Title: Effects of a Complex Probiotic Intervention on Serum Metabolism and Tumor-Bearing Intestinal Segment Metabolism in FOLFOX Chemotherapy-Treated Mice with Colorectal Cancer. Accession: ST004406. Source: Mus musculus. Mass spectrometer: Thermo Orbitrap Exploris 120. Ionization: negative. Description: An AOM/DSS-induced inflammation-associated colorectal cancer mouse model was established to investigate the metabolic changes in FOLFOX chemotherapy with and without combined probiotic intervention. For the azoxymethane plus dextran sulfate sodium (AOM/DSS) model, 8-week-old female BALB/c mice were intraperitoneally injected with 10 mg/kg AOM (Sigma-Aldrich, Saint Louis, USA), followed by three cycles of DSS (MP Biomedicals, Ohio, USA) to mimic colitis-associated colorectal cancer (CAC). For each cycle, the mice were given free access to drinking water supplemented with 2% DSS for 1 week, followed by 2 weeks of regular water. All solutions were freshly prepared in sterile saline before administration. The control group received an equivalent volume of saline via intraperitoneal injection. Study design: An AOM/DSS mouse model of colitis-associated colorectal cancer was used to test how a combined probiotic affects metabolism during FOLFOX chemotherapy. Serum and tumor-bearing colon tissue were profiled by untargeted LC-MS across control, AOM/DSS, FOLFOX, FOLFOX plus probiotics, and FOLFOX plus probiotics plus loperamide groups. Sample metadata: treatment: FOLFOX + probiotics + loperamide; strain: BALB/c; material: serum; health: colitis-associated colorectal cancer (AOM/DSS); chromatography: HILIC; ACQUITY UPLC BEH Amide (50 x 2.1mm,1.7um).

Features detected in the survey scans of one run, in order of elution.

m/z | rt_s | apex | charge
222.026 | 71 | 3.2e5 | -
144.869 | 71 | 2.1e5 | -
209.988 | 71 | 1.7e5 | -
162.842 | 71 | 1.7e5 | -
182.929 | 71 | 1.1e5 | -
170.022 | 71 | 8.5e4 | -
166.835 | 71 | 7.8e4 | -
389.209 | 71 | 7.1e4 | -
257.077 | 71 | 4.5e5 | -
383.011 | 71 | 1.4e5 | -
437.157 | 71 | 1.3e5 | -
167.833 | 71 | 1.3e5 | -
532.286 | 71 | 1.2e5 | -
391.069 | 71 | 8.2e4 | -
148.863 | 71 | 8.0e4 | -
416.245 | 71 | 7.1e4 | -
97.965 | 72 | 1.4e5 | -
982.337 | 73 | 1.3e5 | -
198.954 | 73 | 1.1e5 | -
245.077 | 73 | 3.8e5 | -
308.073 | 73 | 3.8e5 | -
847.347 | 73 | 1.4e5 | -
200.032 | 73 | 1.3e5 | -
356.098 | 73 | 1.0e5 | -
1026.019 | 73 | 9.4e4 | -
142.998 | 74 | 1.1e6 | -
839.334 | 74 | 5.1e5 | -
872.007 | 74 | 3.3e5 | -
800.671 | 74 | 2.8e5 | -
692.668 | 74 | 2.6e5 | -
497.658 | 74 | 2.4e5 | -
925.011 | 74 | 2.2e5 | -
517.988 | 74 | 2.1e5 | -
658.664 | 74 | 1.9e5 | -
516.657 | 74 | 1.8e5 | -
605.661 | 74 | 1.8e5 | -
675.666 | 74 | 1.7e5 | -
355.983 | 74 | 1.7e5 | -
697.993 | 74 | 1.6e5 | -
839.662 | 74 | 1.6e5 | -
